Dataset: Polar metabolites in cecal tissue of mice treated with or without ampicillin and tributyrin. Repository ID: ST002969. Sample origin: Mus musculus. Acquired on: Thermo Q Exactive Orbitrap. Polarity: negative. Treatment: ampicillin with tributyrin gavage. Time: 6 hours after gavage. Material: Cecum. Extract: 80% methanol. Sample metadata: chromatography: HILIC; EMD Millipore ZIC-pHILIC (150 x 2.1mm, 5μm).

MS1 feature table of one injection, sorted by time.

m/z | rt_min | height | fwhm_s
154.915 | 18.60 | 5.6e4 | 19
324.836 | 18.60 | 4.7e4 | 16
97.984 | 18.60 | 4.4e4 | 27
212.921 | 18.64 | 1.4e5 | 17
111.009 | 18.67 | 3.9e5 | 19
312.937 | 18.67 | 4.7e4 | 14
502.782 | 18.67 | 6.9e4 | 12
472.772 | 18.67 | 6.3e4 | 12
586.744 | 18.67 | 4.9e4 | 10
444.777 | 18.67 | 4.4e4 | 12
87.009 | 18.70 | 3.4e5 | 511
334.859 | 18.70 | 2.6e5 | 12
336.857 | 18.70 | 4.7e4 | 12
570.770 | 18.71 | 6.2e4 | 10
474.787 | 18.71 | 5.6e4 | 12
222.903 | 18.73 | 3.7e5 | 13
252.913 | 18.73 | 2.9e5 | 12
306.864 | 18.73 | 1.6e5 | 13
280.908 | 18.73 | 1.2e5 | 12
336.875 | 18.73 | 8.7e4 | 10
296.963 | 18.73 | 6.7e4 | 11
304.848 | 18.73 | 6.1e4 | 12
402.846 | 18.73 | 5.2e4 | 10
254.911 | 18.73 | 4.5e4 | 8
486.808 | 18.74 | 9.0e4 | 12
456.798 | 18.74 | 8.9e4 | 12
458.813 | 18.74 | 8.7e4 | 10
488.824 | 18.74 | 4.7e4 | 10
196.947 | 18.76 | 2.6e5 | 15
103.040 | 18.76 | 1.9e5 | 557
288.875 | 18.76 | 1.5e5 | 10
320.901 | 18.76 | 1.4e5 | 13
220.887 | 18.76 | 1.2e5 | 13
184.947 | 18.76 | 7.3e4 | 11
166.054 | 18.76 | 6.1e4 | 32
372.836 | 18.76 | 5.6e4 | 10
224.901 | 18.76 | 5.6e4 | 11
374.851 | 18.76 | 4.8e4 | 10
320.883 | 18.76 | 4.4e4 | 11
440.824 | 18.77 | 1.7e5 | 9
470.834 | 18.77 | 1.6e5 | 9
442.839 | 18.77 | 1.5e5 | 9
554.796 | 18.77 | 9.2e4 | 10
622.783 | 18.77 | 7.7e4 | 9
500.844 | 18.77 | 7.3e4 | 9
524.785 | 18.77 | 6.2e4 | 10
526.801 | 18.77 | 6.1e4 | 10
496.791 | 18.77 | 5.2e4 | 10
494.775 | 18.77 | 4.4e4 | 10
594.790 | 18.77 | 4.3e4 | 9
562.763 | 18.77 | 4.2e4 | 8
592.773 | 18.77 | 4.2e4 | 9
318.885 | 18.80 | 4.2e5 | 11
290.890 | 18.80 | 3.2e5 | 11
356.862 | 18.80 | 1.3e5 | 9
386.873 | 18.80 | 1.1e5 | 11
348.896 | 18.80 | 8.2e4 | 11
182.931 | 18.80 | 7.1e4 | 10
213.002 | 18.80 | 6.4e4 | 13
99.020 | 18.80 | 4.6e4 | 110
538.822 | 18.80 | 1.8e5 | 11
606.809 | 18.80 | 1.7e5 | 9
510.827 | 18.80 | 1.2e5 | 9
508.811 | 18.80 | 1.1e5 | 9
480.816 | 18.80 | 1.0e5 | 9
478.800 | 18.80 | 9.8e4 | 9
578.815 | 18.80 | 9.6e4 | 9
576.799 | 18.80 | 9.2e4 | 9
472.850 | 18.80 | 8.8e4 | 9
546.788 | 18.80 | 8.0e4 | 9
548.804 | 18.80 | 6.6e4 | 9
518.793 | 18.80 | 5.5e4 | 9
450.806 | 18.80 | 5.4e4 | 11
568.832 | 18.80 | 5.3e4 | 9
690.771 | 18.80 | 5.1e4 | 9
516.777 | 18.80 | 4.4e4 | 9
304.927 | 18.83 | 4.3e5 | 13
168.952 | 18.83 | 2.3e5 | 15
166.936 | 18.83 | 2.0e5 | 15
138.941 | 18.83 | 1.4e5 | 15
358.878 | 18.83 | 1.2e5 | 13
276.914 | 18.83 | 7.2e4 | 9
304.909 | 18.83 | 6.3e4 | 11
328.867 | 18.83 | 5.8e4 | 8
424.849 | 18.83 | 5.7e4 | 7
208.927 | 18.83 | 5.5e4 | 11
266.932 | 18.83 | 4.7e4 | 8
416.883 | 18.83 | 4.3e4 | 9
522.848 | 18.83 | 4.0e5 | 11
454.860 | 18.83 | 3.4e5 | 11
494.853 | 18.83 | 2.5e5 | 9
492.837 | 18.83 | 2.3e5 | 11
464.842 | 18.83 | 2.3e5 | 11
484.870 | 18.83 | 1.9e5 | 11
456.876 | 18.83 | 1.9e5 | 11
462.827 | 18.83 | 1.8e5 | 11
552.857 | 18.83 | 1.5e5 | 13
674.797 | 18.83 | 1.1e5 | 11
524.863 | 18.83 | 9.4e4 | 9
644.786 | 18.83 | 6.3e4 | 9
646.804 | 18.83 | 6.0e4 | 9
742.784 | 18.83 | 5.9e4 | 9
614.776 | 18.83 | 5.6e4 | 9
616.793 | 18.83 | 5.4e4 | 9
586.781 | 18.83 | 4.7e4 | 11
584.765 | 18.83 | 4.5e4 | 9
340.888 | 18.86 | 3.7e5 | 16
342.904 | 18.86 | 3.4e5 | 16
332.922 | 18.86 | 3.3e5 | 13
272.901 | 18.86 | 3.1e5 | 13
370.898 | 18.86 | 2.8e5 | 15
204.913 | 18.86 | 2.3e5 | 15
112.946 | 18.86 | 2.3e5 | 11
312.893 | 18.86 | 2.2e5 | 15
372.914 | 18.86 | 1.6e5 | 15
244.906 | 18.86 | 1.2e5 | 9
92.007 | 18.86 | 5.5e4 | 292
112.907 | 18.86 | 5.3e4 | 26
590.835 | 18.86 | 3.9e5 | 11
658.823 | 18.86 | 2.4e5 | 11
562.841 | 18.86 | 2.2e5 | 11
560.824 | 18.86 | 2.1e5 | 11
530.814 | 18.86 | 1.8e5 | 11
532.830 | 18.86 | 1.7e5 | 11
598.802 | 18.86 | 1.6e5 | 9
726.810 | 18.86 | 1.4e5 | 11
600.818 | 18.86 | 1.4e5 | 9
628.812 | 18.86 | 1.4e5 | 11
630.829 | 18.86 | 1.3e5 | 11
502.819 | 18.86 | 1.2e5 | 11
568.791 | 18.86 | 1.1e5 | 11
570.807 | 18.86 | 1.1e5 | 13
666.788 | 18.86 | 9.9e4 | 11
500.804 | 18.86 | 9.2e4 | 11
696.798 | 18.86 | 9.1e4 | 9
794.797 | 18.86 | 8.1e4 | 11
698.817 | 18.86 | 8.0e4 | 11
636.778 | 18.86 | 7.6e4 | 9
668.807 | 18.86 | 7.6e4 | 9
540.796 | 18.86 | 4.8e4 | 13
606.769 | 18.86 | 4.6e4 | 9
72.996 | 18.89 | 3.8e5 | 16
400.909 | 18.89 | 1.3e5 | 15
280.989 | 18.89 | 1.1e5 | 22
104.954 | 18.89 | 1.0e5 | 33
378.865 | 18.89 | 6.8e4 | 13
113.981 | 18.89 | 4.7e4 | 9
440.902 | 18.90 | 4.3e5 | 13
536.884 | 18.90 | 4.3e5 | 14
484.830 | 18.90 | 1.9e5 | 14
638.796 | 18.90 | 7.2e4 | 9
704.765 | 18.90 | 5.8e4 | 11
608.784 | 18.90 | 5.6e4 | 9
764.786 | 18.90 | 5.2e4 | 9
734.777 | 18.90 | 5.0e4 | 11
736.793 | 18.90 | 4.5e4 | 11
674.755 | 18.90 | 4.5e4 | 9
766.802 | 18.90 | 4.5e4 | 11
772.754 | 18.90 | 4.4e4 | 11
113.024 | 18.92 | 2.7e5 | 15
408.876 | 18.92 | 1.6e5 | 13
410.891 | 18.92 | 1.2e5 | 13
157.012 | 18.92 | 1.1e5 | 35
380.880 | 18.92 | 1.1e5 | 13
182.977 | 18.92 | 7.8e4 | 29
310.877 | 18.92 | 7.7e4 | 13
516.856 | 18.93 | 4.6e5 | 14
514.840 | 18.93 | 4.3e5 | 14
614.854 | 18.93 | 3.8e5 | 13
710.836 | 18.93 | 3.6e5 | 13
582.828 | 18.93 | 3.6e5 | 13
584.844 | 18.93 | 3.6e5 | 13
612.838 | 18.93 | 3.6e5 | 14
486.845 | 18.93 | 2.9e5 | 14
554.833 | 18.93 | 2.9e5 | 13
508.889 | 18.93 | 2.5e5 | 14
552.817 | 18.93 | 2.5e5 | 13
682.841 | 18.93 | 2.2e5 | 13
650.815 | 18.93 | 2.1e5 | 13
778.824 | 18.93 | 2.1e5 | 13
680.826 | 18.93 | 2.1e5 | 13
620.804 | 18.93 | 1.9e5 | 14
652.832 | 18.93 | 1.9e5 | 13
622.821 | 18.93 | 1.7e5 | 14
590.795 | 18.93 | 1.4e5 | 11
718.802 | 18.93 | 1.3e5 | 14
592.810 | 18.93 | 1.3e5 | 13
690.808 | 18.93 | 1.2e5 | 11
604.871 | 18.93 | 1.2e5 | 14
658.781 | 18.93 | 1.1e5 | 14
688.792 | 18.93 | 1.1e5 | 14
628.771 | 18.93 | 1.0e5 | 14
456.834 | 18.93 | 9.8e4 | 13
660.797 | 18.93 | 9.4e4 | 14
846.811 | 18.93 | 9.2e4 | 13
816.801 | 18.93 | 8.7e4 | 16
788.805 | 18.93 | 8.3e4 | 14
522.806 | 18.93 | 7.8e4 | 14
696.758 | 18.93 | 6.0e4 | 13
736.752 | 18.93 | 5.9e4 | 11
794.756 | 18.93 | 5.7e4 | 14
72.995 | 18.95 | 3.8e5 | 12
258.992 | 18.95 | 7.7e4 | 18
117.019 | 18.95 | 5.6e4 | 9
117.056 | 18.95 | 4.3e4 | 162
748.813 | 18.95 | 1.3e5 | 13
750.828 | 18.95 | 1.2e5 | 14
524.822 | 18.95 | 1.2e5 | 14
786.790 | 18.95 | 1.1e5 | 13
720.819 | 18.95 | 1.0e5 | 14
840.700 | 18.95 | 1.0e5 | 13
756.779 | 18.95 | 9.0e4 | 13
758.794 | 18.95 | 7.3e4 | 14
726.769 | 18.95 | 7.1e4 | 13
734.735 | 18.95 | 6.6e4 | 13
824.767 | 18.95 | 6.6e4 | 11
854.778 | 18.95 | 6.4e4 | 13
728.785 | 18.95 | 6.3e4 | 14
698.775 | 18.95 | 6.3e4 | 13
630.789 | 18.95 | 6.2e4 | 14
826.782 | 18.95 | 6.1e4 | 13
764.746 | 18.95 | 5.8e4 | 13
766.761 | 18.95 | 5.7e4 | 13
856.793 | 18.95 | 5.5e4 | 14
562.800 | 18.95 | 5.4e4 | 13
796.771 | 18.95 | 4.9e4 | 14
585.864 | 18.95 | 4.5e4 | 9
668.764 | 18.95 | 4.4e4 | 13
834.749 | 18.95 | 4.4e4 | 11
589.846 | 18.95 | 4.2e4 | 11
102.957 | 18.98 | 2.7e5 | 39
289.956 | 18.98 | 1.8e5 | 22
254.926 | 18.98 | 9.1e4 | 31
219.953 | 19.01 | 4.2e5 | 25
112.947 | 19.01 | 3.2e5 | 11
287.941 | 19.01 | 2.3e5 | 22
220.954 | 19.01 | 1.8e5 | 27
430.878 | 19.01 | 1.8e5 | 18
221.969 | 19.01 | 1.4e5 | 23
340.909 | 19.01 | 7.5e4 | 12
112.830 | 19.01 | 6.7e4 | 11
533.867 | 19.01 | 6.9e4 | 14
713.851 | 19.01 | 5.6e4 | 16
751.829 | 19.01 | 5.0e4 | 18
113.025 | 19.04 | 3.6e5 | 18
68.996 | 19.04 | 1.8e5 | 20
334.896 | 19.04 | 1.8e5 | 22
86.995 | 19.04 | 1.4e5 | 14
84.965 | 19.04 | 4.3e4 | 7
704.844 | 19.04 | 3.7e5 | 18
742.821 | 19.04 | 2.7e5 | 18
838.803 | 19.04 | 2.3e5 | 18
560.903 | 19.04 | 2.1e5 | 22
808.792 | 19.04 | 1.9e5 | 18
810.809 | 19.04 | 1.9e5 | 18
562.870 | 19.04 | 1.2e5 | 16
818.775 | 19.04 | 1.0e5 | 16
615.854 | 19.04 | 9.5e4 | 18
630.858 | 19.04 | 8.8e4 | 14
856.751 | 19.04 | 8.6e4 | 18
551.848 | 19.04 | 7.1e4 | 16
601.855 | 19.04 | 7.1e4 | 18
698.845 | 19.04 | 6.6e4 | 16
653.829 | 19.04 | 6.2e4 | 14
479.879 | 19.04 | 5.9e4 | 23
638.824 | 19.04 | 5.4e4 | 14
668.835 | 19.04 | 5.2e4 | 16
624.826 | 19.04 | 4.7e4 | 18
819.815 | 19.04 | 4.5e4 | 12
789.805 | 19.04 | 4.5e4 | 12
785.822 | 19.04 | 4.2e4 | 18
424.928 | 19.07 | 4.3e5 | 22
168.973 | 19.07 | 3.8e5 | 31
294.903 | 19.07 | 3.0e5 | 22
166.957 | 19.07 | 2.8e5 | 24
206.950 | 19.07 | 2.0e5 | 16
144.975 | 19.07 | 1.8e5 | 29
432.894 | 19.07 | 1.7e5 | 22
124.983 | 19.07 | 1.4e5 | 23
112.023 | 19.07 | 8.7e4 | 351
96.988 | 19.07 | 8.0e4 | 16
222.970 | 19.07 | 6.7e4 | 27
702.829 | 19.07 | 4.4e5 | 18
576.836 | 19.07 | 4.4e5 | 18
732.839 | 19.07 | 4.2e5 | 18
672.818 | 19.07 | 4.1e5 | 18
574.820 | 19.07 | 4.1e5 | 20
674.834 | 19.07 | 3.9e5 | 18
644.823 | 19.07 | 3.8e5 | 18
508.848 | 19.07 | 3.7e5 | 22
642.807 | 19.07 | 3.6e5 | 18
800.827 | 19.07 | 3.5e5 | 18
734.855 | 19.07 | 3.4e5 | 18
824.726 | 19.07 | 3.2e5 | 18
506.832 | 19.07 | 3.0e5 | 22
770.816 | 19.07 | 2.9e5 | 18
740.805 | 19.07 | 2.8e5 | 16
830.837 | 19.07 | 2.6e5 | 18
772.832 | 19.07 | 2.6e5 | 18
440.860 | 19.07 | 2.5e5 | 22
614.814 | 19.07 | 2.5e5 | 18
868.814 | 19.07 | 2.4e5 | 18
710.795 | 19.07 | 2.2e5 | 18
680.784 | 19.07 | 2.2e5 | 16
718.761 | 19.07 | 2.2e5 | 18
682.800 | 19.07 | 2.2e5 | 18
712.810 | 19.07 | 2.1e5 | 18
546.825 | 19.07 | 2.0e5 | 20
778.783 | 19.07 | 1.9e5 | 16
840.819 | 19.07 | 1.8e5 | 18
652.790 | 19.07 | 1.7e5 | 18
780.797 | 19.07 | 1.7e5 | 16
750.787 | 19.07 | 1.6e5 | 18
720.777 | 19.07 | 1.6e5 | 16
748.772 | 19.07 | 1.5e5 | 16
577.876 | 19.07 | 1.4e5 | 14
854.736 | 19.07 | 1.3e5 | 20
816.759 | 19.07 | 1.3e5 | 16
611.869 | 19.07 | 1.2e5 | 16
848.784 | 19.07 | 1.2e5 | 16
786.749 | 19.07 | 1.2e5 | 18
846.770 | 19.07 | 1.1e5 | 18
802.842 | 19.07 | 1.1e5 | 18
826.741 | 19.07 | 1.1e5 | 18
543.882 | 19.07 | 1.1e5 | 16
788.764 | 19.07 | 1.1e5 | 16
563.878 | 19.07 | 1.0e5 | 16
548.874 | 19.07 | 9.0e4 | 18
616.859 | 19.07 | 8.5e4 | 20
586.851 | 19.07 | 8.4e4 | 16
518.863 | 19.07 | 7.9e4 | 14
585.842 | 19.07 | 7.8e4 | 16
514.879 | 19.07 | 7.6e4 | 13
758.753 | 19.07 | 7.3e4 | 16
649.846 | 19.07 | 7.2e4 | 16
517.856 | 19.07 | 7.1e4 | 22
509.889 | 19.07 | 7.0e4 | 16
631.865 | 19.07 | 6.1e4 | 16
513.871 | 19.07 | 6.0e4 | 16
737.829 | 19.07 | 5.7e4 | 12
669.843 | 19.07 | 5.6e4 | 18
619.836 | 19.07 | 5.5e4 | 18
592.881 | 19.07 | 5.2e4 | 14
684.846 | 19.07 | 5.0e4 | 20
458.889 | 19.07 | 5.0e4 | 25
484.850 | 19.07 | 4.9e4 | 22
620.844 | 19.07 | 4.7e4 | 27
494.883 | 19.07 | 4.6e4 | 14
717.834 | 19.07 | 4.5e4 | 16
688.832 | 19.07 | 4.5e4 | 14
766.833 | 19.07 | 4.4e4 | 18
362.891 | 19.10 | 4.1e5 | 22
140.978 | 19.10 | 1.7e5 | 29
184.968 | 19.10 | 1.1e5 | 29
230.947 | 19.10 | 1.1e5 | 14
357.944 | 19.10 | 6.6e4 | 12
290.957 | 19.10 | 6.6e4 | 18
104.036 | 19.10 | 4.8e4 | 9
612.797 | 19.10 | 3.9e5 | 20
582.866 | 19.10 | 1.1e5 | 14
645.863 | 19.10 | 1.0e5 | 16
581.859 | 19.10 | 9.6e4 | 14
532.860 | 19.10 | 9.0e4 | 16
547.867 | 19.10 | 8.9e4 | 20
600.847 | 19.10 | 8.4e4 | 14
679.857 | 19.10 | 6.4e4 | 18
571.844 | 19.10 | 5.9e4 | 18
637.861 | 19.10 | 5.6e4 | 18
503.857 | 19.10 | 5.3e4 | 18
654.837 | 19.10 | 5.2e4 | 16
464.872 | 19.10 | 5.1e4 | 18
809.798 | 19.10 | 4.8e4 | 20
465.880 | 19.10 | 4.6e4 | 16
722.824 | 19.10 | 4.5e4 | 14
72.996 | 19.13 | 4.6e5 | 9
112.947 | 19.13 | 2.8e5 | 17
402.883 | 19.13 | 1.2e5 | 20
113.064 | 19.13 | 7.1e4 | 27
59.985 | 19.13 | 5.1e4 | 14
683.841 | 19.13 | 5.0e4 | 23
514.861 | 19.13 | 4.8e4 | 16
84.009 | 19.16 | 4.1e5 | 276
85.994 | 19.16 | 1.9e5 | 37
393.905 | 19.16 | 5.1e4 | 7
113.141 | 19.16 | 4.9e4 | 14
82.041 | 19.19 | 4.1e5 | 196
260.946 | 19.19 | 7.1e4 | 25
112.908 | 19.19 | 6.1e4 | 13
124.002 | 19.19 | 6.0e4 | 7
213.086 | 19.22 | 2.4e5 | 18
153.112 | 19.22 | 7.8e4 | 17
232.944 | 19.25 | 5.4e4 | 9
72.996 | 19.28 | 3.1e5 | 15
113.025 | 19.31 | 1.4e5 | 10
226.966 | 19.31 | 4.5e4 | 23
78.959 | 19.38 | 1.2e5 | 21
106.041 | 19.41 | 2.2e5 | 8
130.087 | 19.44 | 5.0e4 | 108
306.076 | 19.44 | 4.6e4 | 41
111.009 | 19.50 | 7.8e4 | 29
